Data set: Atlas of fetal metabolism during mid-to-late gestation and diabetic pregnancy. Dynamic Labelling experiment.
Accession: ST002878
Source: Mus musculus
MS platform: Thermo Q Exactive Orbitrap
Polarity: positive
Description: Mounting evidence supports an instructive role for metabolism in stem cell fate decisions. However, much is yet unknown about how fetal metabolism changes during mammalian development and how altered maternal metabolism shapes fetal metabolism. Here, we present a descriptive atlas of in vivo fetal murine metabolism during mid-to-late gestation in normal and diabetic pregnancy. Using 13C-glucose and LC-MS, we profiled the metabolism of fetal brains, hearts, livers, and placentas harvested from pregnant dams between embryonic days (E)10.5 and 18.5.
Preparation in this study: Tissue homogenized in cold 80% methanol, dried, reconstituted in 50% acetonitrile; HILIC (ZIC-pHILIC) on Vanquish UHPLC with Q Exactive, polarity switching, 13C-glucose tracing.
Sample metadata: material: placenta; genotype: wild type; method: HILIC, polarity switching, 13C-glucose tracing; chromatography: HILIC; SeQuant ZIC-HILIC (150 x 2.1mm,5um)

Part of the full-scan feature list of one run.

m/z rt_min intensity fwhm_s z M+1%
162.1121 7.23 4.0e6 12 - -
268.0508 7.23 3.7e6 19 1 9
118.0863 7.23 2.7e6 12 1 5
186.1055 7.23 1.0e6 19 1 10
132.0807 7.23 7.4e5 19 - -
306.0065 7.23 2.4e5 16 - -
162.8991 7.23 2.1e5 73 - -
252.0769 7.23 1.2e5 16 - -
204.1225 7.23 1.2e5 16 - -
226.8669 7.23 1.1e5 9 - -
127.0326 7.23 1.1e5 19 - -
146.1173 7.23 8.3e4 16 - -
290.0327 7.23 7.3e4 16 - -
129.0659 7.28 1.1e5 16 - -
188.9111 7.28 8.1e4 12 - -
479.1380 7.28 7.3e4 19 - -
190.1181 7.33 3.5e5 15 1 7
209.9561 7.33 1.8e5 12 - -
162.0757 7.33 1.5e5 12 - -
88.0397 7.33 1.4e5 15 - -
247.9117 7.33 1.0e5 12 - -
144.0652 7.33 8.5e4 12 - -
217.1290 7.33 7.8e4 12 - -
249.0533 7.33 7.4e4 9 - -
116.0343 7.33 7.2e4 9 - -
134.0446 7.39 5.6e5 15 1 15
149.0636 7.39 2.9e5 15 - -
150.0669 7.39 2.6e5 9 - -
79.0217 7.39 1.5e5 15 - -
106.0501 7.39 1.0e5 19 - -
138.9192 7.39 7.1e4 89 - -
222.0287 7.44 1.5e6 25 1 5
216.0626 7.44 2.4e5 25 1 6
254.0182 7.44 1.4e5 28 - -
184.0631 7.44 1.1e5 19 - -
259.9843 7.44 9.0e4 25 - -
162.9555 7.44 7.4e4 25 - -
176.0551 7.44 7.3e4 12 - -
146.0921 7.49 1.3e6 16 1 5
275.0517 7.49 1.9e5 13 1 7
243.9800 7.49 1.4e5 28 - -
184.0816 7.49 1.1e5 25 - -
184.0798 7.49 9.8e4 22 - -
160.1078 7.54 3.2e5 16 1 6
192.0320 7.54 2.4e5 16 1 14
87.0444 7.54 1.7e5 10 1 9
146.0268 7.54 1.2e5 16 1 15
198.9224 7.54 7.1e4 29 - -
195.0423 7.54 6.8e4 16 - -
184.0730 7.60 1.8e7 28 1 5
206.0549 7.60 1.8e5 32 1 6
124.9998 7.60 7.0e4 47 - -
104.0708 7.65 6.6e5 16 1 4
134.0446 7.65 3.4e5 13 - -
86.0605 7.65 2.2e5 16 - -
98.9845 7.70 1.2e5 26 - -
173.0207 7.70 6.6e4 26 - -
176.1028 7.76 4.5e5 16 1 13
159.0762 7.76 4.3e5 19 1 15
214.0583 7.76 7.7e4 19 1 16
152.0486 7.81 5.9e5 17 1 3
168.0435 7.81 2.7e5 13 - -
489.1130 7.86 6.7e5 20 1 15
118.0612 7.92 5.3e6 17 1 4
94.9299 7.92 2.7e5 17 - -
101.0348 7.92 1.4e5 17 - -
325.0420 7.92 7.5e4 24 1 12
212.0429 7.98 6.7e5 21 - -
144.9272 7.98 1.8e5 17 - -
162.1122 8.04 3.3e5 44 - -
608.0869 8.04 3.1e5 21 1 24
204.0863 8.04 3.1e5 21 1 8
138.0547 8.04 1.1e5 24 1 9
112.0507 8.04 7.1e4 34 - -
646.0426 8.04 6.9e4 14 1 24
250.0503 8.10 3.1e6 66 1 7
79.0217 8.15 1.5e5 108 - -
209.0684 8.21 9.3e4 24 1 11
381.0781 8.21 7.9e4 17 1 14
142.0262 8.27 2.1e6 20 1 2
399.1434 8.27 1.0e6 20 1 16
428.0354 8.27 7.2e5 20 1 11
164.0080 8.27 4.1e5 24 1 2
179.9819 8.27 2.0e5 20 - -
283.0446 8.27 1.2e5 17 - -
201.9639 8.27 1.1e5 27 - -
250.0926 8.27 9.1e4 17 1 11
120.9661 8.32 1.6e5 24 - -
185.9900 8.32 1.4e5 30 - -
305.0265 8.32 9.5e4 17 - -
450.0172 8.32 7.6e4 24 - -
327.0082 8.32 6.8e4 20 - -
276.1546 8.49 2.5e5 17 1 11
142.9479 8.60 1.5e5 34 - -
357.1215 8.60 1.1e5 30 1 13
88.0761 8.60 1.1e5 74 - -
324.0581 8.66 8.4e4 24 1 10
484.1151 8.77 1.7e5 20 1 18
100.1123 8.77 8.7e4 114 1 8
234.0765 8.83 1.4e6 88 1 7
